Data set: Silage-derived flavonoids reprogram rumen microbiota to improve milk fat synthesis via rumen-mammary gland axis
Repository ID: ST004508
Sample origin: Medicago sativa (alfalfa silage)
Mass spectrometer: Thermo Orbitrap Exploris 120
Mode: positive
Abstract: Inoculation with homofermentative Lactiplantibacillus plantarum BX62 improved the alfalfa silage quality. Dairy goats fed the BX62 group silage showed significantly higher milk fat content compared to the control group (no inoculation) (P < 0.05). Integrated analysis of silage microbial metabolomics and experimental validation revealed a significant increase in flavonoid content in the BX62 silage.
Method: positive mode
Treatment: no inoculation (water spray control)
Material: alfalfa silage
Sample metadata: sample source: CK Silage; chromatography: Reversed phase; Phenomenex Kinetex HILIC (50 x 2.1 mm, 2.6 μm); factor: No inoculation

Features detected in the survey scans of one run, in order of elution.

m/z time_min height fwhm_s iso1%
304.0582 2.85 3.4e6 5 -
287.1469 2.85 2.0e6 4 -
429.2357 2.85 1.8e6 3 -
621.2157 2.85 1.6e6 3 30
162.5650 2.85 1.4e6 4 -
202.0863 2.85 1.4e6 6 -
230.1750 2.85 1.3e6 3 -
225.1097 2.85 9.3e6 3 -
158.1174 2.85 8.6e6 5 9
409.1836 2.85 4.3e6 3 19
242.0789 2.85 3.4e6 5 -
487.2152 2.85 1.7e6 6 -
793.2550 2.85 1.7e6 3 41
167.1066 2.85 1.7e6 4 -
293.1945 2.85 1.4e6 5 -
301.1260 2.86 1.0e7 3 16
332.1527 2.86 5.1e6 3 13
404.2284 2.86 3.9e6 3 20
251.1254 2.86 2.7e6 4 -
389.1208 2.86 1.6e6 3 -
279.1438 2.86 1.6e6 3 -
261.1332 2.86 1.5e6 3 -
299.1125 2.86 1.4e6 4 -
425.1572 2.86 1.4e6 3 -
211.1327 2.86 6.0e6 4 13
227.0915 2.86 5.9e6 3 12
249.0734 2.86 5.5e6 3 10
109.1010 2.86 4.3e6 3 -
454.1501 2.86 3.3e6 4 28
321.0946 2.86 2.9e6 3 15
193.1222 2.86 2.2e6 5 -
475.1580 2.86 1.9e6 2 -
317.0999 2.86 1.8e6 3 -
275.1390 2.86 1.6e6 3 -
229.1433 2.86 1.5e6 5 -
431.1700 2.86 1.4e6 3 -
471.1260 2.86 1.3e6 5 -
292.1908 2.87 8.2e6 6 -
269.1360 2.87 3.7e6 9 -
225.0758 2.87 2.6e6 3 -
172.1331 2.87 2.3e6 7 -
316.1292 2.88 2.9e6 4 17
210.1100 2.88 2.5e6 3 -
170.1175 2.88 1.6e6 3 -
188.1281 2.88 1.5e6 3 -
443.1315 2.88 1.4e6 4 -
393.2042 2.88 3.9e6 4 37
141.0909 2.88 3.9e6 3 -
409.1109 2.88 3.3e6 5 17
185.0807 2.88 3.3e6 3 -
311.1830 2.88 2.8e6 5 -
223.1328 2.88 2.6e6 7 -
401.2019 2.89 8.4e6 3 46
591.2054 2.89 4.8e6 3 32
785.4020 2.89 4.2e6 4 47
263.1254 2.89 3.5e6 3 -
510.1995 2.89 1.8e6 3 -
374.1718 2.89 1.6e6 5 -
359.1491 2.90 8.1e6 4 24
137.0596 2.90 6.8e6 4 8
292.0268 2.90 4.4e6 3 -
191.1430 2.90 3.4e6 4 14
311.1281 2.90 3.4e6 3 22
415.1149 2.90 3.0e6 3 24
365.1708 2.90 2.4e6 3 20
319.1177 2.90 2.2e6 3 -
595.2160 2.90 2.2e6 4 36
542.2135 2.90 1.7e6 3 -
334.1682 2.90 1.6e6 6 -
333.0532 2.90 1.6e6 6 -
218.1750 2.90 1.6e6 3 -
276.0544 2.90 1.3e6 3 -
314.1112 2.90 1.9e6 3 -
102.0336 2.90 1.4e6 69 -
323.1271 2.90 1.4e6 3 -
304.1292 2.91 7.3e6 3 15
360.2029 2.91 5.3e6 3 17
193.0494 2.91 4.7e6 3 12
213.1460 2.91 3.1e6 3 -
191.1640 2.91 2.1e6 3 -
609.1953 2.91 2.0e6 3 35
155.1429 2.91 1.3e6 3 -
394.1854 2.91 1.3e6 3 -
313.1986 2.91 6.1e6 4 14
697.2723 2.91 4.6e6 8 39
179.1065 2.91 2.7e6 3 -
246.1159 2.91 1.9e6 3 -
329.1714 2.91 1.5e6 4 -
225.1485 2.92 8.5e6 4 13
233.9848 2.92 4.6e6 6 10
237.1097 2.92 3.4e6 3 -
257.1361 2.92 2.8e6 4 -
408.1655 2.92 2.6e6 4 -
345.1920 2.92 1.7e6 4 -
373.1282 2.93 9.9e6 4 20
350.1629 2.93 4.7e6 4 16
273.1673 2.93 3.4e6 4 -
220.0968 2.93 2.6e6 7 -
348.2746 2.93 2.5e6 4 20
429.0949 2.93 2.5e6 3 23
297.1120 2.93 2.3e6 3 -
322.1319 2.93 2.1e6 5 -
270.0760 2.93 1.7e6 7 -
309.1108 2.93 1.7e6 3 -
195.1015 2.93 1.5e6 3 -
202.1801 2.93 1.3e6 3 -
498.2723 2.93 1.3e6 3 -
327.1227 2.93 5.1e6 4 -
355.1177 2.93 3.8e6 4 19
167.0701 2.93 3.1e6 3 -
366.1583 2.93 2.2e6 4 -
256.1192 2.93 1.5e6 3 -
1005.2144 2.93 1.4e6 5 -
711.2879 2.93 1.3e6 9 51
401.1576 2.94 7.0e6 4 24
382.2088 2.94 5.9e6 4 11
366.0974 2.94 4.0e6 3 21
331.1541 2.94 3.9e6 4 -
577.2048 2.94 2.4e6 4 31
380.1741 2.94 2.1e6 3 -
362.1632 2.94 1.9e6 3 -
255.0651 2.94 1.8e6 8 -
343.1175 2.94 1.8e6 4 -
975.2040 2.94 1.7e6 4 48
410.2035 2.94 1.3e6 6 -
236.1128 2.94 1.3e6 5 -
355.2228 2.95 7.5e6 3 21
373.2334 2.95 6.3e6 3 17
367.1976 2.95 5.3e6 3 17
625.2263 2.95 5.2e6 5 35
273.0869 2.95 5.1e6 7 16
272.0917 2.95 4.4e6 8 -
241.0683 2.95 3.4e6 6 -
352.1656 2.95 3.2e6 3 24
639.2055 2.95 2.3e6 5 32
348.2028 2.95 1.6e6 7 -
280.1403 2.95 1.5e6 3 -
271.0966 2.95 1.4e6 5 -
273.1119 2.95 1.4e6 5 -
192.1018 2.95 5.7e6 5 15
330.0981 2.95 4.2e6 9 14
248.1315 2.95 4.0e6 3 13
459.2452 2.95 3.3e6 4 25
379.1504 2.95 2.9e6 3 -
272.1429 2.95 2.4e6 3 26
247.1304 2.95 2.3e6 3 -
120.0806 2.95 2.1e6 5 -
328.1213 2.95 1.5e6 2 -
269.1728 2.95 1.5e6 5 -
537.2124 2.95 1.3e6 6 34
364.1788 2.95 1.3e6 5 -
87.0915 2.95 1.3e6 3 -
412.2194 2.96 2.9e6 3 23
199.0964 2.96 2.7e6 5 -
459.1628 2.96 2.5e6 3 -
276.0631 2.96 2.4e6 4 -
159.0439 2.96 1.7e6 3 -
415.1358 2.97 9.9e6 4 25
463.1237 2.97 7.1e6 3 26
329.0535 2.97 6.9e6 6 16
345.1332 2.97 6.5e6 4 19
417.1546 2.97 5.5e6 3 24
241.1045 2.97 4.8e6 3 12
307.0925 2.97 3.2e6 7 19
393.1658 2.97 2.6e6 4 22
439.3169 2.97 1.7e6 6 -
440.2281 2.97 1.7e6 3 -
245.0920 2.97 8.8e6 7 15
308.1162 2.97 6.2e6 9 13
219.1013 2.97 5.3e6 3 14
309.0870 2.97 3.9e6 5 17
445.1835 2.97 2.5e6 3 -
263.1275 2.97 2.1e6 3 -
679.2610 2.97 2.0e6 5 -
410.1812 2.97 1.9e6 4 -
303.1218 2.97 1.8e6 7 -
431.1094 2.97 1.7e6 4 -
221.0785 2.97 1.3e6 6 -
165.0909 2.97 1.3e6 3 -
385.1271 2.97 1.2e6 10 -
214.1801 2.98 4.5e6 4 -
377.1707 2.98 4.3e6 3 21
323.1578 2.98 3.5e6 4 18
399.1549 2.98 3.2e6 3 20
397.1259 2.98 1.3e6 3 -
320.1525 2.99 8.8e6 3 14
301.1757 2.99 4.3e6 4 15
357.1333 2.99 3.9e6 5 26
550.2430 2.99 2.3e6 4 54
177.1273 2.99 2.1e6 4 -
535.1970 2.99 1.3e6 3 -
195.1378 2.99 1.0e7 3 12
231.1589 2.99 9.7e6 3 13
247.1076 2.99 8.0e6 3 14
287.1256 2.99 6.0e6 4 11
433.1131 2.99 5.3e6 3 22
245.1284 2.99 3.1e6 3 -
167.1428 2.99 2.8e6 5 -
201.1022 2.99 2.0e6 3 -
303.0888 2.99 1.6e6 3 -
174.0547 2.99 1.5e6 2 -
364.1424 2.99 1.4e6 4 -
251.1025 2.99 1.3e6 3 -
206.0811 3.00 4.8e6 4 12
188.0704 3.00 4.0e6 5 -
269.0896 3.00 2.9e6 4 17
625.1404 3.00 2.8e6 2 27
314.1960 3.00 1.6e6 3 -
201.1119 3.01 3.5e6 3 -
445.1261 3.01 2.9e6 3 24
182.0269 3.01 2.5e6 3 -
133.1011 3.01 2.5e6 7 -
522.2910 3.01 2.3e6 3 -
227.0913 3.01 1.7e6 3 -
381.1768 3.01 1.6e6 2 -
435.1646 3.01 1.5e6 7 -
181.0859 3.01 1.4e6 4 -
305.1131 3.01 1.3e6 4 -
348.1475 3.01 5.7e6 3 17
173.1323 3.01 5.7e6 5 14
223.0939 3.01 4.3e6 3 -
344.2078 3.01 3.1e6 3 17
348.2168 3.01 2.6e6 5 17
269.1360 3.01 2.4e6 5 -
111.1167 3.01 2.1e6 3 -
193.0858 3.01 2.1e6 9 -
177.0545 3.01 1.8e6 8 -
257.0555 3.01 1.6e6 5 -
169.1221 3.01 1.6e6 5 -
188.2007 3.01 1.5e6 4 -
396.2243 3.02 4.6e6 3 17
200.2008 3.02 3.4e6 4 -
390.2136 3.02 2.7e6 3 -
365.1820 3.02 2.2e6 5 -
305.1494 3.02 2.1e6 3 -
219.1742 3.02 7.0e6 9 16
322.1682 3.02 4.5e6 3 15
311.1618 3.02 3.1e6 7 16
659.3556 3.02 2.9e6 5 41
216.1957 3.02 2.8e6 4 -
249.1119 3.02 2.8e6 3 -
431.2500 3.02 2.4e6 3 29
163.1480 3.02 2.3e6 4 -
354.2639 3.02 2.0e6 5 -
431.1687 3.02 2.0e6 3 -
143.1065 3.02 1.8e6 6 -
328.1212 3.02 1.6e6 3 -
201.1637 3.02 1.5e6 9 -
525.1605 3.03 1.0e7 3 24
547.1424 3.03 5.6e6 3 26
813.2214 3.03 2.2e6 6 38
296.1484 3.03 1.6e6 2 -
453.3212 3.03 1.5e6 3 33
393.2044 3.04 6.6e6 3 43
889.2033 3.04 3.7e6 4 43
316.2118 3.04 2.1e6 6 -
149.0959 3.04 1.9e6 5 -
808.2657 3.04 1.4e6 6 39
346.1873 3.04 8.5e6 3 17
285.1310 3.04 2.6e6 3 -
235.0730 3.04 1.4e6 3 -
179.1065 3.05 9.0e6 3 12
187.1327 3.05 3.5e6 3 -
209.1147 3.05 3.1e6 3 -
695.2923 3.05 2.4e6 3 41
443.1313 3.05 2.4e6 3 31
322.1320 3.05 1.8e6 4 -
278.1961 3.05 1.7e6 3 -
189.1273 3.06 8.4e6 4 15
207.1379 3.06 7.1e6 5 -
237.1848 3.06 6.4e6 9 16
283.1516 3.06 5.2e6 3 13
247.1304 3.06 4.9e6 3 -
285.1674 3.06 2.8e6 5 -
363.1913 3.06 2.1e6 3 -
394.2098 3.06 1.9e6 5 -
264.1593 3.06 1.7e6 3 -
460.2730 3.06 8.1e6 7 24
277.1182 3.06 6.4e6 3 13
227.1641 3.06 6.1e6 5 14
613.2284 3.06 3.3e6 3 32
375.1556 3.06 2.5e6 3 -
343.1289 3.06 2.4e6 3 -
373.2221 3.06 2.4e6 3 -
527.2468 3.06 2.3e6 7 -
350.2902 3.06 2.3e6 3 -
347.1239 3.06 2.0e6 4 -
299.1003 3.06 1.7e6 3 -
466.2227 3.06 1.7e6 3 -
718.2519 3.06 1.6e6 4 38
457.1480 3.06 1.4e6 4 -
295.1630 3.06 1.4e6 3 -
397.1386 3.06 1.3e6 2 -
248.1644 3.06 1.2e6 6 -
163.1116 3.07 1.7e6 3 -
279.1703 3.07 1.7e6 3 -
526.2176 3.07 1.5e6 3 -
775.2947 3.07 1.3e6 4 45
339.1780 3.08 6.0e6 5 14
357.1333 3.08 3.2e6 4 -
263.1641 3.08 2.8e6 4 -
281.1746 3.08 2.6e6 5 20
311.1829 3.08 2.5e6 7 -
655.2366 3.08 2.1e6 5 35
350.1825 3.08 1.5e6 4 -
239.1254 3.08 1.4e6 9 -
207.0651 3.08 9.9e6 3 12
397.1646 3.08 9.3e6 4 25
415.1748 3.08 3.3e6 4 25
179.0701 3.08 3.1e6 4 -
107.0854 3.08 3.1e6 3 -
483.0926 3.08 2.6e6 3 26
227.1266 3.08 2.0e6 6 -
137.0960 3.08 1.9e6 4 -
203.1042 3.08 1.6e6 3 -
579.2207 3.09 5.3e6 4 36
375.1436 3.09 4.4e6 3 22
397.1255 3.09 4.1e6 3 20
355.2228 3.09 3.6e6 3 -
458.3956 3.09 2.9e6 4 28
406.2075 3.09 2.7e6 4 -
574.2654 3.09 2.4e6 4 37
419.2904 3.09 1.9e6 8 -
444.2606 3.09 1.9e6 5 -
537.2135 3.10 2.6e6 4 33
411.1628 3.10 2.5e6 4 -
688.2418 3.10 2.1e6 5 39
665.2817 3.10 1.8e6 3 42
371.1701 3.10 1.7e6 4 -
193.1585 3.10 1.7e6 9 -
187.1692 3.10 1.4e6 2 -
225.1485 3.10 6.2e6 4 14
323.1278 3.10 4.6e6 5 22
278.1608 3.10 2.1e6 3 -
577.2050 3.10 1.8e6 5 30
281.1364 3.10 1.4e6 4 -
177.0909 3.10 1.3e6 4 -
427.1367 3.11 5.0e6 4 26
336.2032 3.11 5.0e6 3 13
365.1820 3.11 3.0e6 3 -
405.1545 3.11 2.9e6 3 23
241.1046 3.11 2.8e6 4 -
283.1153 3.11 2.2e6 3 -
379.1501 3.11 1.7e6 3 -
303.2166 3.11 1.6e6 6 -
151.0752 3.11 1.6e6 3 -
269.1746 3.11 1.5e6 5 -
336.2170 3.11 1.3e6 4 -
464.2316 3.12 8.2e6 5 24
859.1930 3.12 4.3e6 6 43
211.1692 3.12 3.2e6 3 -
359.1491 3.12 3.1e6 4 22
343.2099 3.12 2.2e6 11 -
336.1815 3.12 1.9e6 3 -
285.2060 3.12 1.7e6 6 -
583.2182 3.12 1.5e6 4 35
440.2073 3.12 1.5e6 3 -
272.1856 3.12 1.3e6 3 -
212.0375 3.12 1.3e6 2 -
261.1332 3.12 1.3e6 3 -
267.1203 3.12 5.3e6 3 17
345.1697 3.12 3.6e6 3 23
289.1548 3.12 2.8e6 6 27
390.2852 3.12 2.5e6 4 -
290.1962 3.12 1.9e6 8 -
202.1259 3.12 1.4e6 2 -
399.1420 3.12 1.3e6 4 -
357.2384 3.12 1.2e6 3 -
346.1873 3.13 8.0e6 3 21
241.1423 3.13 5.6e6 6 14
412.2676 3.13 3.2e6 4 23
457.3277 3.13 1.4e6 5 -
189.0909 3.13 1.4e6 4 -
195.1015 3.13 1.4e6 3 -
263.1261 3.13 1.3e6 7 -
219.1378 3.14 7.2e6 5 14
237.1484 3.14 5.1e6 9 15
319.1289 3.14 4.6e6 3 17
464.2069 3.14 4.0e6 3 22
294.1372 3.14 3.2e6 3 -
401.1940 3.14 2.8e6 6 25
73.5317 3.14 2.3e6 94 -
363.2380 3.14 2.2e6 5 -
137.0596 3.14 1.5e6 4 -
515.2126 3.14 8.2e6 3 26
537.1937 3.14 7.8e6 3 24
85.0759 3.14 5.3e6 4 -
164.1068 3.14 2.8e6 3 -
366.2024 3.14 2.0e6 3 -
316.1187 3.14 1.4e6 3 -
389.1232 3.14 1.3e6 2 -
103.0864 3.14 1.3e6 4 -
311.1275 3.15 5.7e6 6 20
401.1594 3.15 3.1e6 3 24
324.2530 3.15 1.5e6 5 -
458.3115 3.15 1.3e6 7 -
213.1485 3.16 5.0e6 3 13
177.1273 3.16 4.2e6 3 14
269.1148 3.16 2.1e6 3 -
637.1769 3.16 1.6e6 3 -
